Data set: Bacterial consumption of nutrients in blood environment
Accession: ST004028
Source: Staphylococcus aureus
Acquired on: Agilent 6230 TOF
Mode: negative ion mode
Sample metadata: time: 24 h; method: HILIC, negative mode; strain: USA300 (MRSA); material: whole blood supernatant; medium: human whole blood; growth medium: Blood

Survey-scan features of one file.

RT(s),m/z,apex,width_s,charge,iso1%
76,291.054,2.1e4,9,-,-
76,299.078,1.9e4,12,-,-
76,489.219,1.7e4,8,-,-
76,368.148,1.3e4,7,-,-
76,371.162,1.2e4,9,-,-
76,436.112,1.2e4,5,-,-
76,444.178,1.1e4,5,-,-
76,253.971,9.9e3,5,-,-
76,1057.900,9.1e3,5,-,-
76,470.111,8.6e3,6,-,-
77,276.104,2.7e4,5,-,-
77,461.214,2.5e4,6,-,-
77,277.094,2.4e4,10,-,-
77,230.969,2.2e4,8,-,-
77,475.219,2.0e4,10,-,-
77,270.047,1.4e4,7,-,-
77,342.052,1.3e4,6,-,-
77,571.494,1.2e4,6,-,-
77,322.102,9.4e3,8,-,-
77,282.079,8.7e3,6,-,-
77,290.956,8.7e3,5,-,-
77,735.454,7.8e3,9,-,-
78,447.202,2.4e4,9,-,-
78,343.071,1.3e4,9,-,-
78,371.075,1.0e4,9,-,-
78,334.096,6.5e3,7,-,-
79,313.164,3.2e4,13,-,-
79,591.459,2.2e4,5,-,-
79,465.351,2.1e4,4,-,-
79,503.345,2.0e4,5,-,-
79,368.071,2.0e4,7,-,-
79,463.339,1.7e4,4,-,-
79,116.034,1.6e4,11,-,-
79,247.042,1.5e4,5,-,-
79,426.157,1.3e4,11,-,-
79,249.965,1.3e4,21,-,-
79,363.137,8.0e3,7,-,-
80,537.410,3.0e4,5,-,-
80,136.938,2.8e4,14,-,-
80,481.313,2.4e4,5,-,-
80,152.012,1.8e4,6,-,-
80,171.010,1.8e4,5,-,-
80,499.312,1.5e4,4,-,-
81,362.146,3.3e4,5,-,-
81,215.034,3.0e4,6,-,-
81,348.130,2.5e4,11,-,-
81,388.117,2.5e4,11,-,-
81,293.057,2.4e4,10,-,-
81,333.069,2.2e4,8,-,-
81,304.007,1.3e4,6,-,-
82,193.814,3.3e4,7,-,-
82,242.027,3.2e4,5,-,-
82,72.943,3.1e4,6,-,-
82,211.804,2.6e4,6,-,-
82,204.089,2.5e4,5,-,-
82,392.118,2.5e4,10,-,-
82,335.233,2.1e4,4,-,-
82,229.111,1.7e4,4,-,-
82,959.988,1.6e4,16,-,-
82,203.093,1.6e4,4,-,-
82,1089.046,1.2e4,7,-,-
83,454.121,2.9e4,4,-,-
83,967.025,2.5e4,7,-,-
83,498.291,2.2e4,10,-,-
83,875.029,1.9e4,8,-,-
83,945.036,1.9e4,8,-,-
83,917.033,1.9e4,7,-,-
83,893.031,1.9e4,8,-,-
83,909.034,1.9e4,8,-,-
83,985.030,1.8e4,7,-,-
83,949.037,1.8e4,7,-,-
83,981.039,1.8e4,6,-,-
83,891.029,1.8e4,7,-,-
83,947.038,1.8e4,8,-,-
83,921.033,1.8e4,7,-,-
83,1023.043,1.8e4,10,-,-
83,907.031,1.8e4,8,-,-
83,885.032,1.8e4,6,-,-
83,887.031,1.8e4,8,-,-
83,901.032,1.8e4,7,-,-
83,905.031,1.8e4,8,-,-
83,969.036,1.8e4,6,-,-
83,935.035,1.8e4,8,-,-
83,859.027,1.7e4,7,-,-
83,825.028,1.7e4,5,-,-
83,919.037,1.7e4,8,-,-
83,903.033,1.7e4,8,-,-
83,931.037,1.7e4,8,-,-
83,811.024,1.7e4,6,-,-
83,937.033,1.7e4,8,-,-
83,853.029,1.7e4,7,-,-
83,867.030,1.7e4,7,-,-
83,951.039,1.7e4,8,-,-
83,837.026,1.7e4,7,-,-
83,865.029,1.7e4,6,-,-
83,939.033,1.7e4,6,-,-
83,861.025,1.7e4,8,-,-
83,851.028,1.7e4,7,-,-
83,803.022,1.7e4,6,-,-
83,889.028,1.7e4,8,-,-
83,995.042,1.7e4,8,-,-
83,895.032,1.7e4,5,-,-
83,1025.041,1.7e4,5,-,-
83,1003.040,1.7e4,7,-,-
83,953.036,1.6e4,9,-,-
83,971.040,1.6e4,6,-,-
83,873.029,1.6e4,6,-,-
83,845.026,1.6e4,7,-,-
83,929.034,1.6e4,7,-,-
83,869.028,1.6e4,8,-,-
83,899.032,1.6e4,7,-,-
83,993.040,1.6e4,7,-,-
83,999.041,1.6e4,6,-,-
83,927.034,1.6e4,7,-,-
83,923.035,1.6e4,6,-,-
83,857.029,1.6e4,8,-,-
83,841.024,1.6e4,6,-,-
83,883.028,1.6e4,7,-,-
83,839.026,1.6e4,7,-,-
83,897.031,1.6e4,7,-,-
83,1015.040,1.6e4,7,-,-
83,877.032,1.6e4,9,-,-
83,963.040,1.6e4,7,-,-
83,835.024,1.6e4,7,-,-
83,881.030,1.6e4,7,-,-
83,925.033,1.6e4,7,-,-
83,849.027,1.6e4,7,-,-
83,871.032,1.6e4,8,-,-
83,843.025,1.6e4,7,-,-
83,1049.044,1.6e4,7,-,-
83,973.040,1.6e4,7,-,-
83,855.026,1.6e4,6,-,-
83,955.035,1.6e4,8,-,-
83,829.025,1.6e4,6,-,-
83,915.035,1.6e4,7,-,-
83,977.038,1.6e4,7,-,-
83,1065.045,1.6e4,6,-,-
83,943.037,1.6e4,7,-,-
83,1027.039,1.6e4,7,-,-
83,989.044,1.6e4,5,-,-
83,821.023,1.6e4,6,-,-
83,911.031,1.6e4,7,-,-
83,1001.039,1.5e4,6,-,-
83,913.037,1.5e4,6,-,-
83,975.041,1.5e4,8,-,-
83,933.035,1.5e4,7,-,-
83,1029.044,1.5e4,7,-,-
83,979.042,1.5e4,8,-,-
83,847.026,1.5e4,8,-,-
83,941.033,1.5e4,7,-,-
83,1047.043,1.5e4,6,-,-
83,991.040,1.5e4,7,-,-
83,965.037,1.5e4,8,-,-
83,823.024,1.5e4,6,-,-
83,1031.047,1.5e4,4,-,-
83,781.020,1.5e4,6,-,-
83,1013.043,1.5e4,6,-,-
83,827.025,1.5e4,8,-,-
83,809.024,1.5e4,6,-,-
83,997.041,1.5e4,7,-,-
83,807.018,1.5e4,6,-,-
83,833.025,1.5e4,7,-,-
83,1033.045,1.5e4,6,-,-
83,1007.040,1.5e4,6,-,-
83,753.022,1.5e4,6,-,-
83,1009.043,1.5e4,8,-,-
83,1005.041,1.5e4,5,-,-
83,1017.043,1.4e4,8,-,-
83,757.021,1.4e4,6,-,-
83,813.022,1.4e4,6,-,-
83,795.020,1.4e4,6,-,-
83,1021.050,1.4e4,7,1,71
83,801.024,1.4e4,5,-,-
83,863.029,1.4e4,7,-,-
83,789.019,1.4e4,8,-,-
83,1053.045,1.4e4,6,-,-
83,1045.047,1.4e4,7,-,-
83,785.020,1.4e4,7,-,-
83,797.020,1.4e4,5,-,-
83,987.038,1.4e4,7,-,-
83,819.023,1.4e4,7,-,-
83,1011.043,1.4e4,7,-,-
83,1063.047,1.4e4,5,-,-
83,767.019,1.4e4,6,-,-
83,779.019,1.4e4,6,-,-
83,805.023,1.4e4,6,-,-
83,1043.045,1.4e4,7,-,-
83,108.901,1.4e4,12,-,-
83,1051.044,1.3e4,6,-,-
83,1059.049,1.3e4,4,-,-
83,1055.048,1.3e4,4,-,-
83,787.019,1.3e4,6,-,-
83,1093.049,1.3e4,5,-,-
83,1073.048,1.3e4,7,-,-
83,1061.046,1.3e4,5,-,-
83,1039.041,1.3e4,6,-,-
83,741.018,1.3e4,7,-,-
83,773.021,1.3e4,6,-,-
83,751.017,1.2e4,5,-,-
83,1071.051,1.2e4,4,-,-
